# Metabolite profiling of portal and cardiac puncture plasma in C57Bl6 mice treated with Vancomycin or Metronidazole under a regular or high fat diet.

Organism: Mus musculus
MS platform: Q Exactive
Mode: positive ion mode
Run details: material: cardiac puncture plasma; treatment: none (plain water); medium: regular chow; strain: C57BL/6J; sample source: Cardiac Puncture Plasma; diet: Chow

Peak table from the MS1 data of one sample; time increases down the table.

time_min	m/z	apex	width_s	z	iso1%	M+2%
6.32	319.109	6.1e5	3	-	-	-
6.32	467.294	2.3e5	3	-	-	-
6.32	195.122	1.0e6	19	1	13	-
6.32	144.981	9.4e5	17	-	-	-
6.32	286.272	5.8e5	3	-	-	-
6.32	219.075	5.1e5	3	-	-	-
6.32	171.185	4.1e5	5	-	-	-
6.32	139.122	3.0e5	11	-	-	-
6.32	240.179	2.7e5	5	-	-	-
6.33	198.184	4.8e5	20	-	-	-
6.33	278.123	2.7e5	1	-	-	-
6.33	87.055	2.6e5	5	-	-	-
6.33	199.041	2.5e5	3	-	-	-
6.33	143.154	2.2e5	12	-	-	-
6.33	123.091	2.1e5	6	-	-	-
6.33	145.169	1.9e5	3	-	-	-
6.33	169.985	7.5e5	3	-	-	-
6.33	239.147	4.7e5	18	-	-	-
6.33	130.060	1.9e5	14	-	-	-
6.33	196.153	1.8e5	5	-	-	-
6.34	146.153	2.0e5	3	-	-	-
6.34	141.065	2.0e5	4	-	-	-
6.35	451.087	2.0e5	3	-	-	-
6.35	173.164	9.7e5	3	1	12	-
6.35	132.101	5.2e5	4	-	-	-
6.35	457.310	2.5e5	3	1	38	-
6.36	257.093	4.1e5	3	-	-	-
6.36	438.295	3.7e5	3	1	29	-
6.36	142.158	1.9e5	3	-	-	-
6.36	327.065	1.5e6	4	1	11	2
6.36	365.103	4.6e5	8	-	-	-
6.36	220.107	3.0e5	3	-	-	-
6.36	476.303	1.4e6	4	1	21	4
6.36	423.268	8.6e5	3	1	26	-
6.36	360.147	2.9e5	6	1	11	-
6.37	217.103	2.6e5	8	-	-	-
6.37	528.294	2.8e5	3	-	-	-
6.37	259.073	2.3e5	3	-	-	-
6.37	256.174	1.9e5	6	-	-	-
6.38	481.259	2.6e5	3	-	-	-
6.38	173.070	2.1e5	3	-	-	-
6.38	349.119	1.9e5	3	-	-	-
6.39	527.293	1.8e6	3	-	-	-
6.39	191.081	8.9e5	3	1	13	-
6.39	207.112	5.0e5	3	-	-	-
6.39	548.272	4.1e5	3	1	36	-
6.39	122.096	3.4e5	18	-	-	-
6.39	255.078	2.5e5	4	-	-	-
6.39	560.324	2.0e6	5	1	30	6
6.39	265.080	5.7e5	3	-	-	-
6.39	77.038	1.8e5	3	-	-	-
6.40	221.091	2.1e6	3	1	13	-
6.40	175.086	1.7e6	3	1	11	-
6.40	281.111	1.1e6	3	1	19	-
6.40	296.093	1.8e5	2	-	-	-
6.40	192.088	1.8e5	2	-	-	-
6.40	455.331	1.7e5	2	-	-	-
6.40	226.052	2.8e6	4	1	12	-
6.40	121.064	1.2e6	4	-	-	-
6.40	167.015	3.0e5	4	-	-	-
6.40	565.279	6.8e5	5	1	29	-
6.40	544.166	3.2e5	4	-	-	-
6.40	103.053	2.7e5	4	-	-	-
6.41	604.141	2.6e6	3	1	33	25
6.41	504.305	8.0e5	3	1	25	-
6.41	626.121	5.8e5	4	-	-	-
6.41	316.209	3.1e5	4	-	-	-
6.41	425.078	1.8e6	4	1	22	12
6.41	244.082	1.2e6	4	-	-	-
6.41	204.044	1.1e6	5	-	-	-
6.41	138.091	7.1e5	4	-	-	-
6.41	121.087	3.2e5	3	-	-	-
6.41	524.272	3.0e5	3	-	-	-
6.41	607.140	1.9e5	2	-	-	-
6.42	167.153	1.9e5	8	-	-	-
6.42	648.375	2.4e5	5	-	-	-
6.42	220.062	1.8e5	3	-	-	-
6.43	480.306	2.8e6	3	1	25	-
6.43	308.192	1.9e5	3	-	-	-
6.43	128.081	1.9e5	3	-	-	-
6.43	258.191	1.8e5	4	-	-	-
6.44	246.015	9.5e5	6	-	-	-
6.44	193.096	4.0e5	4	-	-	-
6.44	244.225	3.9e5	3	-	-	-
6.44	468.306	2.5e5	3	1	27	-
6.44	205.096	5.9e5	3	-	-	-
6.45	500.273	5.9e5	5	1	31	-
6.45	102.127	1.2e6	11	-	-	-
6.45	264.050	5.8e5	3	1	8	8
6.45	272.231	3.0e5	2	-	-	-
6.45	184.063	1.8e5	5	-	-	-
6.45	126.021	1.3e6	5	-	-	-
6.45	163.132	7.1e5	20	1	11	-
6.45	277.174	2.4e5	3	-	-	-
6.45	512.464	1.9e5	3	-	-	-
6.45	285.288	1.8e5	2	-	-	-
6.46	315.135	6.2e5	3	1	16	-
6.46	441.279	3.5e5	3	-	-	-
6.46	100.075	2.0e5	19	-	-	-
6.47	468.342	1.8e5	2	-	-	-
6.48	443.295	1.5e6	3	1	23	-
6.48	476.272	1.2e6	3	1	25	-
6.48	762.459	5.0e5	2	1	48	-
6.48	385.376	4.2e5	3	-	-	-
6.48	220.135	1.8e5	2	-	-	-
6.49	120.080	1.3e6	4	1	12	-
6.49	617.349	4.2e5	3	1	47	-
6.49	430.308	3.7e5	6	-	-	-
6.49	77.293	2.8e5	3	-	-	-
6.49	640.334	2.0e5	2	-	-	-
6.49	128.070	1.8e5	10	-	-	-
6.49	90.275	2.1e5	4	-	-	-
6.50	353.142	9.3e5	4	1	19	-
6.50	639.331	6.1e5	3	-	-	-
6.50	452.274	2.1e5	3	-	-	-
6.50	661.313	1.9e5	2	-	-	-
6.50	449.282	1.9e6	5	-	-	-
6.50	128.106	3.7e5	6	-	-	-
6.50	264.194	2.9e5	3	-	-	-
6.51	171.148	1.3e6	5	-	-	-
6.51	409.288	1.5e6	6	1	26	-
6.51	156.137	4.1e5	3	-	-	-
6.51	391.281	2.5e5	19	-	-	-
6.52	124.086	5.3e5	19	-	-	-
6.52	106.823	3.1e5	6	-	-	-
6.52	204.058	2.2e5	4	-	-	-
6.52	204.055	2.1e5	3	-	-	-
6.52	156.101	4.3e5	6	-	-	-
6.52	75.099	3.4e5	18	-	-	-
6.52	218.047	2.0e5	4	-	-	-
6.53	214.154	5.6e5	5	2	20	-
6.53	450.285	4.6e5	5	-	-	-
6.53	102.127	1.4e6	9	1	8	-
6.53	272.206	7.4e5	5	-	-	-
6.53	100.111	6.9e5	3	1	6	-
6.53	427.269	5.7e5	3	-	-	-
6.53	173.077	4.0e5	4	-	-	-
6.53	146.153	3.8e5	3	-	-	-
6.53	101.070	7.9e5	13	-	-	-
6.53	90.976	5.0e5	8	-	-	-
6.54	116.106	2.2e5	17	-	-	-
6.55	396.179	2.3e5	5	-	-	-
6.55	204.040	1.9e5	4	-	-	-
6.55	399.305	7.4e5	3	1	23	-
6.55	427.276	3.5e5	3	-	-	-
6.56	217.103	1.9e5	5	-	-	-
6.56	240.179	1.7e5	6	-	-	-
6.56	357.345	1.9e5	3	1	17	-
6.57	200.073	7.4e5	3	1	13	-
6.57	394.182	6.3e5	6	1	23	-
6.57	289.045	6.2e5	3	-	-	-
6.57	201.068	5.2e5	3	-	-	-
6.57	249.105	1.6e6	3	1	9	-
6.57	86.071	4.1e5	4	-	-	-
6.58	376.163	4.4e5	3	-	-	-
6.58	160.132	3.8e5	3	-	-	-
6.58	291.043	3.3e5	3	-	-	-
6.58	245.184	2.1e5	3	-	-	-
6.58	276.099	1.9e5	3	-	-	-
6.58	158.153	1.8e5	4	-	-	-
6.58	520.330	1.1e6	3	1	25	3
6.58	489.222	5.7e5	3	1	31	-
6.58	609.304	2.1e5	4	1	28	-
6.58	456.402	1.9e5	2	-	-	-
6.59	790.566	2.7e6	3	1	48	-
6.59	354.182	1.9e6	3	1	20	6
6.59	790.602	1.1e6	3	1	59	11
6.59	115.062	8.7e5	3	1	3	-
6.59	467.240	2.4e5	2	1	21	-
6.59	454.386	1.9e5	3	-	-	-
6.60	115.069	2.8e6	2	1	2	-
6.60	604.350	1.3e6	5	1	32	-
6.60	766.567	2.0e6	3	1	50	-
6.60	415.300	4.7e5	3	1	20	-
6.60	280.073	3.8e5	3	-	-	-
6.60	340.282	2.5e5	2	2	43	-
6.60	765.554	1.8e5	4	-	-	-
6.61	173.070	2.1e6	3	1	11	-
6.62	764.551	3.7e5	4	-	-	-
6.62	89.616	3.6e5	2	-	-	-
6.62	89.615	2.6e5	1	-	-	-
6.62	427.386	4.2e5	3	1	26	-
6.63	794.597	1.9e6	5	1	51	-
6.63	86.948	1.7e6	1	-	-	-
6.63	272.256	2.0e5	4	-	-	-
6.64	87.060	8.1e5	2	1	6	-
6.64	448.339	1.8e5	3	-	-	-
6.64	792.581	1.9e6	4	1	47	-
6.64	146.091	6.4e5	4	1	6	-
6.65	796.576	1.8e6	4	1	52	-
6.65	794.559	4.9e5	4	-	-	-
6.66	796.611	7.9e5	4	1	41	-
6.66	146.059	2.0e5	3	-	-	-
6.66	87.061	2.5e6	2	-	-	-
6.66	792.545	6.8e5	3	1	44	-
6.66	86.726	6.4e5	3	-	-	-
6.66	86.724	4.1e5	3	-	-	-
6.66	795.563	3.2e5	3	-	-	-
6.66	779.535	3.0e5	3	-	-	-
6.66	87.060	1.9e6	2	-	-	-
